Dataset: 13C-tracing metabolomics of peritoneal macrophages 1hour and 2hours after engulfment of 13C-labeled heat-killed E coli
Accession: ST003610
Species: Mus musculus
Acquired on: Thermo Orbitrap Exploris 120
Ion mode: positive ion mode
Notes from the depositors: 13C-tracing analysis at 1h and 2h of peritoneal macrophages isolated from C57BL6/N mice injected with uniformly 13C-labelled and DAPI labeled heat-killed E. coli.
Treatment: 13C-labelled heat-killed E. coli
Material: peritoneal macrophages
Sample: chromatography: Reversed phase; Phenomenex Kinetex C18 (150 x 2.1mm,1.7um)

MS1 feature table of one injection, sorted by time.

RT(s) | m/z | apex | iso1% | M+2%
2 | 113.964 | 1.0e6 | - | -
2 | 97.515 | 4.2e5 | - | -
3 | 202.078 | 7.9e5 | - | -
3 | 119.086 | 2.0e5 | - | -
3 | 172.956 | 2.1e5 | - | -
3 | 181.996 | 7.2e4 | - | -
4 | 100.510 | 4.9e5 | - | -
4 | 97.515 | 3.6e5 | - | -
5 | 98.014 | 3.0e5 | - | -
5 | 184.986 | 2.6e5 | - | -
5 | 202.078 | 7.8e5 | - | -
5 | 89.008 | 1.4e5 | - | -
7 | 81.521 | 9.6e5 | - | -
8 | 97.515 | 3.1e5 | - | -
9 | 81.521 | 8.6e5 | - | -
9 | 100.510 | 8.4e5 | - | -
9 | 97.515 | 3.0e5 | - | -
9 | 181.996 | 7.7e4 | - | -
10 | 113.964 | 7.9e5 | - | -
10 | 90.507 | 5.0e5 | - | -
11 | 81.521 | 9.2e5 | - | -
11 | 176.972 | 3.9e5 | - | -
11 | 100.014 | 1.6e5 | - | -
12 | 161.970 | 8.0e4 | - | -
12 | 100.510 | 8.9e5 | - | -
12 | 140.996 | 6.6e4 | - | -
12 | 113.017 | 1.0e5 | - | -
13 | 112.520 | 6.4e4 | - | -
13 | 91.505 | 1.8e5 | - | -
13 | 109.522 | 6.4e4 | - | -
13 | 101.011 | 5.6e4 | - | -
13 | 100.510 | 9.0e5 | - | -
13 | 112.018 | 6.2e5 | - | -
13 | 90.507 | 5.0e5 | - | -
13 | 176.972 | 4.4e5 | - | -
13 | 159.969 | 4.3e5 | 3 | -
14 | 202.078 | 7.5e5 | - | -
14 | 68.994 | 8.9e4 | - | -
15 | 184.986 | 4.0e5 | - | -
15 | 90.507 | 5.0e5 | - | -
16 | 118.528 | 2.0e5 | - | -
16 | 275.889 | 5.9e4 | - | -
16 | 102.034 | 5.0e5 | - | -
16 | 111.522 | 1.3e5 | - | -
16 | 112.520 | 6.0e4 | - | -
16 | 149.956 | 8.6e4 | - | -
17 | 100.510 | 9.2e5 | - | -
17 | 118.528 | 1.9e5 | - | -
17 | 90.009 | 1.7e5 | - | -
17 | 303.884 | 8.4e4 | - | -
18 | 101.012 | 5.4e4 | - | -
18 | 131.974 | 2.3e5 | - | -
18 | 90.507 | 5.2e5 | - | -
19 | 119.086 | 2.2e5 | - | -
19 | 101.509 | 1.3e5 | - | -
20 | 118.086 | 1.9e5 | - | -
20 | 236.939 | 8.0e4 | - | -
20 | 119.528 | 8.2e4 | - | -
20 | 81.521 | 9.0e5 | - | -
20 | 186.956 | 7.6e5 | - | -
20 | 156.966 | 1.5e5 | - | -
21 | 172.977 | 2.6e5 | - | -
22 | 182.985 | 9.0e5 | - | -
22 | 100.510 | 8.5e5 | - | -
22 | 99.531 | 2.9e5 | - | -
22 | 184.986 | 3.9e5 | - | -
22 | 148.977 | 2.5e5 | - | -
22 | 113.964 | 7.9e5 | - | -
22 | 159.969 | 4.6e5 | 3 | -
22 | 158.003 | 3.3e5 | - | -
22 | 108.518 | 1.0e5 | - | -
23 | 282.910 | 6.5e4 | - | -
23 | 128.951 | 1.9e5 | - | -
23 | 78.999 | 6.3e4 | - | -
24 | 100.510 | 8.3e5 | - | -
24 | 202.078 | 7.9e5 | - | -
24 | 199.988 | 3.1e5 | - | -
25 | 100.510 | 9.2e5 | - | -
25 | 97.515 | 3.1e5 | - | -
25 | 130.967 | 2.6e5 | - | -
25 | 118.086 | 1.8e5 | - | -
26 | 100.510 | 7.6e5 | - | -
26 | 186.956 | 7.7e5 | - | -
26 | 201.008 | 3.3e5 | - | -
27 | 118.528 | 1.9e5 | - | -
28 | 186.956 | 8.1e5 | - | -
28 | 159.962 | 5.6e4 | - | -
28 | 182.985 | 8.8e5 | - | -
28 | 119.086 | 2.2e5 | - | -
29 | 141.959 | 8.9e5 | - | -
29 | 176.972 | 5.9e5 | - | -
29 | 148.977 | 2.6e5 | - | -
29 | 146.961 | 6.8e4 | - | -
29 | 204.967 | 1.3e5 | - | -
29 | 159.965 | 7.9e4 | - | -
29 | 112.520 | 5.9e4 | - | -
29 | 184.961 | 5.5e4 | - | -
29 | 169.977 | 1.1e5 | - | -
29 | 68.994 | 9.5e4 | - | -
30 | 219.019 | 5.5e4 | - | -
31 | 186.956 | 8.0e5 | 3 | -
31 | 171.993 | 3.8e5 | 5 | -
31 | 81.521 | 9.1e5 | - | -
31 | 100.510 | 7.6e5 | - | -
32 | 113.964 | 7.7e5 | - | -
32 | 102.034 | 9.9e5 | - | -
32 | 90.009 | 1.7e5 | - | -
32 | 138.108 | 1.6e5 | - | -
32 | 206.619 | 5.4e4 | - | -
32 | 83.038 | 8.8e5 | - | -
32 | 129.594 | 1.1e5 | - | -
32 | 197.595 | 6.4e4 | - | -
33 | 128.019 | 5.1e5 | - | -
33 | 74.032 | 3.1e5 | - | -
33 | 220.202 | 2.7e5 | 16 | -
33 | 90.028 | 2.1e5 | - | -
33 | 142.590 | 2.0e5 | - | -
33 | 243.922 | 1.6e5 | - | -
33 | 111.043 | 1.3e5 | - | -
33 | 72.009 | 1.0e5 | - | -
33 | 149.597 | 8.1e4 | - | -
33 | 82.022 | 1.1e6 | - | -
33 | 102.536 | 8.8e5 | - | -
33 | 111.550 | 8.1e5 | - | -
33 | 97.992 | 5.9e5 | - | -
33 | 84.960 | 5.8e5 | - | -
33 | 83.039 | 5.4e5 | - | -
33 | 235.000 | 5.0e5 | - | -
33 | 255.944 | 4.6e5 | - | -
33 | 94.546 | 4.2e5 | - | -
33 | 102.553 | 4.2e5 | - | -
33 | 239.967 | 4.0e5 | - | -
33 | 99.034 | 3.9e5 | - | -
33 | 83.517 | 3.3e5 | - | -
33 | 232.928 | 2.8e5 | - | -
33 | 94.547 | 2.6e5 | - | -
33 | 257.977 | 2.6e5 | - | -
33 | 91.543 | 2.4e5 | - | -
33 | 214.918 | 2.4e5 | - | -
33 | 79.520 | 2.2e5 | - | -
33 | 91.524 | 2.1e5 | - | -
33 | 152.111 | 2.0e5 | - | -
33 | 185.023 | 1.9e5 | - | -
33 | 271.917 | 1.9e5 | - | -
33 | 162.007 | 1.8e5 | - | -
33 | 169.046 | 1.7e5 | - | -
33 | 225.911 | 1.5e5 | - | -
33 | 273.955 | 1.5e5 | - | -
33 | 103.561 | 1.4e5 | - | -
33 | 100.025 | 1.2e5 | - | -
33 | 260.924 | 1.2e5 | - | -
33 | 211.984 | 1.2e5 | - | -
33 | 81.014 | 1.1e5 | - | -
33 | 323.931 | 1.1e5 | - | -
33 | 216.951 | 1.1e5 | - | -
33 | 141.051 | 9.8e4 | - | -
33 | 184.028 | 9.4e4 | - | -
33 | 242.000 | 9.4e4 | - | -
33 | 93.034 | 8.0e4 | - | -
33 | 241.964 | 6.9e4 | - | -
33 | 341.942 | 6.8e4 | - | -
33 | 67.510 | 6.8e4 | - | -
33 | 250.960 | 6.7e4 | - | -
33 | 134.992 | 6.5e4 | - | -
33 | 202.228 | 6.5e4 | - | -
33 | 265.016 | 6.4e4 | - | -
33 | 250.939 | 6.1e4 | - | -
33 | 103.032 | 6.1e4 | - | -
33 | 244.947 | 6.0e4 | - | -
33 | 147.990 | 5.9e4 | - | -
33 | 237.908 | 5.6e4 | - | -
33 | 280.993 | 5.5e4 | - | -
33 | 186.044 | 5.5e4 | - | -
33 | 100.029 | 5.4e4 | - | -
33 | 71.029 | 9.5e5 | - | -
33 | 111.039 | 6.2e5 | - | -
33 | 123.040 | 5.5e5 | 13 | 13
33 | 95.044 | 5.1e5 | - | -
33 | 110.009 | 4.8e5 | 15 | 21
33 | 156.593 | 3.2e5 | - | -
33 | 74.531 | 3.0e5 | - | -
33 | 100.033 | 2.5e5 | - | -
33 | 104.031 | 2.4e5 | - | -
33 | 152.036 | 2.4e5 | - | -
33 | 74.032 | 2.3e5 | - | -
33 | 104.542 | 2.2e5 | - | -
33 | 70.514 | 1.8e5 | - | -
33 | 108.140 | 1.6e5 | - | -
33 | 149.128 | 1.4e5 | - | -
33 | 253.011 | 1.2e5 | - | -
33 | 129.020 | 1.0e5 | - | -
33 | 266.938 | 1.0e5 | - | -
33 | 119.547 | 1.0e5 | - | -
33 | 103.123 | 1.0e5 | - | -
33 | 146.165 | 9.9e4 | - | -
33 | 171.006 | 9.3e4 | - | -
33 | 146.030 | 9.0e4 | - | -
33 | 325.965 | 8.2e4 | - | -
33 | 155.003 | 8.1e4 | - | -
33 | 102.970 | 8.0e4 | - | -
33 | 86.097 | 7.0e4 | - | -
33 | 95.061 | 6.8e4 | - | -
33 | 94.521 | 5.5e4 | - | -
33 | 109.579 | 7.2e5 | - | -
33 | 138.089 | 3.2e5 | - | -
33 | 100.042 | 1.6e5 | - | -
33 | 66.068 | 1.6e5 | - | -
33 | 74.033 | 1.5e5 | - | -
33 | 139.018 | 1.4e5 | - | -
33 | 114.103 | 1.3e5 | - | -
33 | 265.903 | 7.7e4 | - | -
33 | 101.528 | 6.8e4 | - | -
33 | 86.026 | 6.3e4 | - | -
33 | 79.517 | 5.9e4 | - | -
33 | 185.983 | 5.7e4 | - | -
33 | 103.053 | 5.5e4 | - | -
34 | 218.150 | 1.1e6 | 10 | -
34 | 117.576 | 9.1e5 | - | -
34 | 234.145 | 9.1e5 | 9 | -
34 | 129.576 | 8.2e5 | - | -
34 | 122.587 | 6.8e5 | - | -
34 | 124.584 | 5.9e5 | - | -
34 | 248.161 | 5.1e5 | - | -
34 | 68.576 | 5.0e5 | - | -
34 | 258.145 | 5.0e5 | - | -
34 | 131.579 | 3.5e5 | - | -
34 | 275.171 | 3.4e5 | - | -
34 | 115.579 | 3.4e5 | - | -
34 | 108.571 | 2.3e5 | - | -
34 | 261.156 | 2.1e5 | - | -
34 | 129.102 | 2.0e5 | - | -
34 | 119.120 | 1.9e5 | - | -
34 | 166.114 | 1.8e5 | - | -
34 | 138.581 | 1.8e5 | - | -
34 | 272.135 | 1.3e5 | - | -
34 | 244.129 | 1.2e5 | - | -
34 | 71.529 | 1.1e5 | - | -
34 | 97.534 | 1.1e5 | - | -
34 | 103.073 | 1.0e5 | - | -
34 | 149.953 | 8.1e4 | - | -
34 | 120.555 | 7.6e4 | - | -
34 | 116.002 | 7.1e4 | - | -
34 | 96.553 | 5.6e4 | - | -
34 | 131.129 | 9.7e5 | 6 | 19
34 | 188.176 | 9.6e5 | 8 | -
34 | 153.133 | 9.6e5 | - | -
34 | 262.151 | 6.8e5 | - | -
34 | 276.155 | 5.4e5 | 10 | -
34 | 232.140 | 4.9e5 | - | -
34 | 115.087 | 4.9e5 | - | -
34 | 246.156 | 4.6e5 | - | -
34 | 163.084 | 4.5e5 | - | -
34 | 213.098 | 4.4e5 | - | -
34 | 138.114 | 4.1e5 | - | -
34 | 325.161 | 3.7e5 | - | -
34 | 276.167 | 3.7e5 | - | -
34 | 257.124 | 3.7e5 | - | -
34 | 114.061 | 3.1e5 | - | -
34 | 143.579 | 2.8e5 | - | -
34 | 245.186 | 2.6e5 | - | -
34 | 122.058 | 2.4e5 | - | -
34 | 163.108 | 2.3e5 | - | -
34 | 123.582 | 2.1e5 | - | -
34 | 298.097 | 1.9e5 | - | -
34 | 138.587 | 1.9e5 | - | -
34 | 262.140 | 1.8e5 | - | -
34 | 270.120 | 1.8e5 | - | -
34 | 267.108 | 1.7e5 | - | -
34 | 289.162 | 1.7e5 | - | -
34 | 284.135 | 1.5e5 | - | -
34 | 170.092 | 1.5e5 | - | -
34 | 129.582 | 1.3e5 | - | -
34 | 286.151 | 1.2e5 | - | -
34 | 206.119 | 1.1e5 | - | -
34 | 116.574 | 9.5e4 | - | -
34 | 250.213 | 7.9e4 | - | -
34 | 115.566 | 6.2e4 | - | -
34 | 176.122 | 2.9e5 | - | -
34 | 135.143 | 2.4e5 | - | -
34 | 162.097 | 2.4e5 | - | -
34 | 134.139 | 1.8e5 | - | -
34 | 161.128 | 1.7e5 | - | -
34 | 241.129 | 1.6e5 | - | -
34 | 244.166 | 1.3e5 | - | -
34 | 304.162 | 1.2e5 | - | -
34 | 110.071 | 8.9e4 | - | -
34 | 282.905 | 6.3e4 | - | -
34 | 169.095 | 1.1e6 | - | -
34 | 177.061 | 1.0e6 | - | -
34 | 356.910 | 6.4e5 | - | -
34 | 424.897 | 6.1e5 | - | -
34 | 259.064 | 4.8e5 | - | -
34 | 152.947 | 4.7e5 | - | -
34 | 155.079 | 4.3e5 | - | -
34 | 245.048 | 2.8e5 | - | -
34 | 340.932 | 1.8e5 | - | -
34 | 181.139 | 1.8e5 | - | -
34 | 204.957 | 1.7e5 | - | -
34 | 253.910 | 1.4e5 | - | -
34 | 226.116 | 1.4e5 | - | -
34 | 182.078 | 1.4e5 | - | -
34 | 476.907 | 1.2e5 | - | -
34 | 240.132 | 1.1e5 | - | -
34 | 249.096 | 9.1e4 | - | -
34 | 193.974 | 9.1e4 | - | -
34 | 170.165 | 7.5e4 | - | -
34 | 298.187 | 6.4e4 | - | -
35 | 327.052 | 7.7e5 | - | -
35 | 313.036 | 5.4e5 | - | -
35 | 492.885 | 4.6e5 | - | -
35 | 463.026 | 4.3e5 | - | -
35 | 531.014 | 3.9e5 | - | -
35 | 560.872 | 3.7e5 | - | -
35 | 395.039 | 3.7e5 | - | -
35 | 178.059 | 3.5e5 | - | -
35 | 628.859 | 3.5e5 | - | -
35 | 272.944 | 3.0e5 | - | -
35 | 200.041 | 2.8e5 | - | -
35 | 599.002 | 2.8e5 | - | -
35 | 381.023 | 2.7e5 | - | -
35 | 696.847 | 2.7e5 | - | -
35 | 304.895 | 2.5e5 | - | -
35 | 449.011 | 2.4e5 | - | -
35 | 516.998 | 2.3e5 | - | -
35 | 666.989 | 2.2e5 | - | -
35 | 652.974 | 1.9e5 | - | -
35 | 584.986 | 1.9e5 | - | -
35 | 440.870 | 1.9e5 | - | -
35 | 207.051 | 1.8e5 | - | -
35 | 408.919 | 1.8e5 | - | -
35 | 764.834 | 1.8e5 | - | -
35 | 734.977 | 1.7e5 | - | -
35 | 372.883 | 1.7e5 | - | -
35 | 336.016 | 1.5e5 | - | -
35 | 726.907 | 1.3e5 | - | -
35 | 720.961 | 1.2e5 | - | -
35 | 544.895 | 1.2e5 | - | -
35 | 870.952 | 1.2e5 | - | -
35 | 268.028 | 1.2e5 | - | -
35 | 343.026 | 1.1e5 | - | -
35 | 712.820 | 1.0e5 | - | -
35 | 612.882 | 9.6e4 | - | -
35 | 306.895 | 9.0e4 | - | -
35 | 333.072 | 8.7e4 | - | -
35 | 193.035 | 8.1e4 | - | -
35 | 275.892 | 7.5e4 | - | -
35 | 349.892 | 6.1e4 | - | -
35 | 812.832 | 1.1e6 | 15 | -
35 | 202.078 | 8.5e5 | - | -
35 | 880.819 | 7.1e5 | 14 | -
35 | 804.845 | 6.2e5 | - | -
35 | 600.883 | 6.1e5 | - | -
35 | 914.813 | 5.7e5 | - | -
35 | 974.814 | 5.2e5 | - | -
35 | 219.083 | 4.9e5 | - | -
35 | 608.869 | 4.7e5 | - | -
35 | 872.832 | 4.3e5 | - | -
35 | 948.807 | 4.3e5 | - | -
35 | 197.101 | 3.9e5 | - | -
35 | 745.347 | 3.5e5 | 59 | -
35 | 737.359 | 3.3e5 | - | -
35 | 70.542 | 3.3e5 | - | -
35 | 711.353 | 3.2e5 | 68 | -
35 | 940.820 | 3.2e5 | - | -
35 | 779.340 | 3.1e5 | 87 | -
35 | 703.366 | 3.0e5 | - | -
35 | 677.359 | 2.9e5 | 68 | -
35 | 78.096 | 2.6e5 | - | -
35 | 669.372 | 2.3e5 | - | -
35 | 355.058 | 2.1e5 | - | -
35 | 139.123 | 1.9e5 | - | -
35 | 85.651 | 1.8e5 | - | -
35 | 559.020 | 1.8e5 | - | -
35 | 643.365 | 1.8e5 | - | -
35 | 200.176 | 1.7e5 | - | -
35 | 491.033 | 1.7e5 | - | -
35 | 832.822 | 1.6e5 | - | -
35 | 287.070 | 1.5e5 | - | -
35 | 508.858 | 1.4e5 | - | -
35 | 805.347 | 1.4e5 | - | -
35 | 423.045 | 1.3e5 | - | -
35 | 775.830 | 1.2e5 | - | -
35 | 707.842 | 1.2e5 | - | -
35 | 235.057 | 1.1e5 | - | -
35 | 160.968 | 1.1e5 | - | -
35 | 631.868 | 1.1e5 | - | -
35 | 767.843 | 1.1e5 | - | -
35 | 441.189 | 9.3e4 | - | -
35 | 100.592 | 9.2e4 | - | -
35 | 301.075 | 9.2e4 | - | -
35 | 225.915 | 8.5e4 | - | -
35 | 193.131 | 8.0e4 | - | -
35 | 411.013 | 7.4e4 | - | -
35 | 462.862 | 1.0e6 | - | -
35 | 752.832 | 1.0e6 | - | -
35 | 106.951 | 9.8e5 | - | -
35 | 922.800 | 9.4e5 | - | -
35 | 820.819 | 8.9e5 | 38 | -
35 | 394.874 | 8.5e5 | - | -
35 | 684.844 | 7.8e5 | - | -
